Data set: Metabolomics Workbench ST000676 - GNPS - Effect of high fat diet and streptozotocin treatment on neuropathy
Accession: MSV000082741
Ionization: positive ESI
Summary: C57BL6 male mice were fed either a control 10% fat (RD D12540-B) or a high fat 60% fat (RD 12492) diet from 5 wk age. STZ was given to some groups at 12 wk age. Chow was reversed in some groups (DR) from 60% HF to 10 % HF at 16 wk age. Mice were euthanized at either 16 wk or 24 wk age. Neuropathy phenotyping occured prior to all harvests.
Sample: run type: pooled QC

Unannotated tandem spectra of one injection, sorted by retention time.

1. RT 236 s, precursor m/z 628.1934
371.1017 (100), 628.1923 (93), 355.0686 (93), 445.1192 (31), 223.0637 (23), 266.9985 (17), 281.0504 (17), 341.0172 (16), 429.0919 (14), 611.1627 (9), 297.0812 (8), 593.1484 (8), 207.0336 (4), 593.1749 (3)

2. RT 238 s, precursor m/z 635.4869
635.4868 (100), 626.9716 (11), 173.1523 (6), 233.1753 (3), 59.0512 (3), 405.3174 (2), 231.1941 (2), 115.1118 (2), 117.0903 (2), 175.1317 (1), 289.2372 (1), 618.4198 (1), 298.7397 (1), 633.4622 (1)

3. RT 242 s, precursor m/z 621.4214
621.4200 (100), 184.0724 (52), 526.2250 (33), 577.1501 (24), 491.3680 (14), 413.2763 (14), 561.1963 (13), 556.2629 (13), 561.3625 (12), 585.4874 (12), 59.0629 (12), 301.1352 (11), 561.2880 (11), 538.2449 (10)

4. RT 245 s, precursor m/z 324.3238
324.3264 (100), 149.0232 (48), 279.1600 (44), 205.0858 (20), 279.0905 (2), 307.2520 (2), 86.0966 (2)

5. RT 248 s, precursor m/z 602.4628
602.4650 (100), 543.3364 (76), 146.9810 (15), 397.3611 (9), 397.3771 (7), 86.0991 (6), 324.2206 (6)

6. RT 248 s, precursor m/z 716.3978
716.4020 (100), 699.3755 (87), 565.3095 (30), 431.2250 (12), 119.0850 (12), 563.2896 (11), 285.1686 (5), 391.2823 (4), 413.2152 (4), 395.2013 (3), 539.2769 (3)

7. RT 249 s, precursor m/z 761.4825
761.4874 (100), 219.1741 (67), 744.4574 (11), 179.1065 (3), 688.4000 (3)

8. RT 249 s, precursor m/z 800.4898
800.4978 (100), 392.2867 (14), 391.2839 (12), 393.2971 (6), 149.0244 (5), 59.0627 (3), 279.1572 (2), 263.1465 (2), 150.0290 (1), 59.0737 (1), 167.0363 (1), 151.0242 (1), 414.2911 (1), 410.3190 (1)

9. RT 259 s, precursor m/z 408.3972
149.0233 (100), 391.2836 (71), 167.0331 (16), 279.1591 (12), 408.3944 (5), 113.1328 (4), 261.1500 (3), 71.0869 (3)

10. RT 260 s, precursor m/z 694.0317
694.0321 (100), 579.5367 (20), 685.5180 (8), 173.1523 (5), 415.2743 (3), 414.2661 (3), 233.1778 (2), 685.0065 (2), 59.0509 (2), 231.1960 (2), 691.8161 (2), 115.1113 (2), 117.0887 (1), 302.1469 (1)

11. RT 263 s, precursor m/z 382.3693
382.3726 (100), 365.3322 (14), 102.1288 (11), 59.0648 (9), 365.3540 (6), 324.3303 (5), 88.1130 (4), 103.1276 (4), 104.0663 (3), 301.1539 (3), 62.0665 (2), 365.2816 (2), 308.3008 (2), 149.0270 (2)

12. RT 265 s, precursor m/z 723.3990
723.4015 (100), 714.5404 (16), 173.1522 (9), 59.0621 (6), 231.1935 (6), 347.2751 (4), 232.1957 (4), 715.0447 (4), 115.1134 (3), 289.2359 (3), 233.1773 (3), 463.3568 (2), 603.4098 (2), 59.0517 (2)

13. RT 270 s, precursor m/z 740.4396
740.4458 (100), 667.3546 (25), 266.9841 (8), 723.4176 (6), 88.1113 (6), 582.1105 (5), 350.3399 (5), 653.3615 (4), 413.2619 (3), 267.9769 (2), 637.1598 (2), 638.1460 (2), 599.5025 (2), 723.4510 (2)

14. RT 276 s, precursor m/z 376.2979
376.2998 (100), 341.3078 (22), 256.9635 (8), 359.3211 (7), 267.2772 (6), 341.2538 (5), 341.1717 (3), 262.9852 (3), 359.3006 (3), 359.3421 (3), 341.2016 (2), 315.9949 (2), 359.2391 (2), 359.3541 (2)

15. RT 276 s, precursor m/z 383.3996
301.1386 (100), 383.4002 (62), 338.3441 (8), 323.2235 (7), 81.0701 (5), 157.1003 (4), 271.2162 (4), 338.3299 (3), 309.3124 (3), 109.1058 (3)

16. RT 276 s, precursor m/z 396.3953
396.3940 (100), 59.0619 (94), 338.3445 (15), 379.3400 (5)

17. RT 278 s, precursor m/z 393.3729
149.0220 (100), 150.0262 (93), 151.0280 (57), 393.3712 (56), 109.1011 (23), 167.0333 (16), 168.0348 (15), 281.1641 (15), 280.1607 (15), 169.0390 (10), 71.0877 (8), 262.1452 (7), 267.2679 (6), 67.0564 (5)

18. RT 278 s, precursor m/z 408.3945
149.0225 (100), 391.2827 (89), 167.0334 (19), 279.1557 (15), 408.3958 (7), 261.1462 (6), 113.1317 (5), 71.0867 (4)

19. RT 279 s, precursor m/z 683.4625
623.3172 (100), 683.4619 (93), 622.3156 (19), 567.2542 (17), 511.1942 (16), 510.1933 (10), 566.2474 (8), 59.0629 (6), 621.3123 (4)

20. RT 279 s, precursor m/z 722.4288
722.4280 (100), 621.3094 (29), 102.1277 (23), 565.2472 (2), 509.1833 (1), 720.1196 (1), 101.1073 (1)

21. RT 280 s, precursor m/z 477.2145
417.1594 (100), 335.1763 (40), 361.0976 (31), 279.1135 (20), 271.2076 (13), 305.0339 (12), 223.0512 (10), 215.1425 (7), 243.1755 (3), 213.1627 (3)

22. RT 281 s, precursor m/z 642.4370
625.3178 (100), 642.4334 (33), 625.4116 (31), 505.3543 (30), 385.2953 (18), 487.3362 (11), 513.2029 (8), 569.2597 (8), 512.1970 (8), 624.3195 (6), 239.2371 (5)

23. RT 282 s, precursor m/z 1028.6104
621.3102 (100), 638.3348 (41), 1028.6113 (26), 565.2513 (7), 509.1819 (5)

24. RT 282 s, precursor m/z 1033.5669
1033.5703 (100), 643.2926 (68), 413.2660 (36)

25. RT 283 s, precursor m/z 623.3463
511.1916 (100), 567.2543 (86), 510.1882 (52), 566.2504 (25), 455.1271 (23), 454.1260 (20), 336.1832 (13), 223.0512 (12), 280.1180 (12), 337.1838 (11), 224.0555 (10), 272.2090 (9), 279.1145 (9), 335.1744 (9)

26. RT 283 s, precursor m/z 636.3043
621.3070 (100), 622.3192 (12), 496.2307 (11), 271.2190 (8), 565.2408 (4)

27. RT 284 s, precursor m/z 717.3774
717.3790 (100), 97.0762 (31), 621.3140 (25), 509.1875 (24), 184.0723 (21), 565.2446 (19), 659.2819 (5), 659.2513 (4), 453.1296 (3), 622.3441 (3), 565.2746 (3), 453.1078 (3), 659.2939 (2), 622.3106 (2)

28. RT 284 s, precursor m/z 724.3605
623.3160 (100), 683.2337 (35), 622.3138 (33), 102.1283 (15), 621.3123 (9), 103.1325 (4), 567.2661 (4), 510.1872 (4), 511.1943 (4), 103.0874 (3)

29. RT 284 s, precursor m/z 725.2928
643.2946 (100), 725.2927 (57), 624.3217 (11), 684.2328 (10), 623.3203 (7)

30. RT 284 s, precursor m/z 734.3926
621.3066 (100), 734.3932 (80), 565.2538 (8), 114.0912 (5), 509.2205 (3), 509.1895 (3)
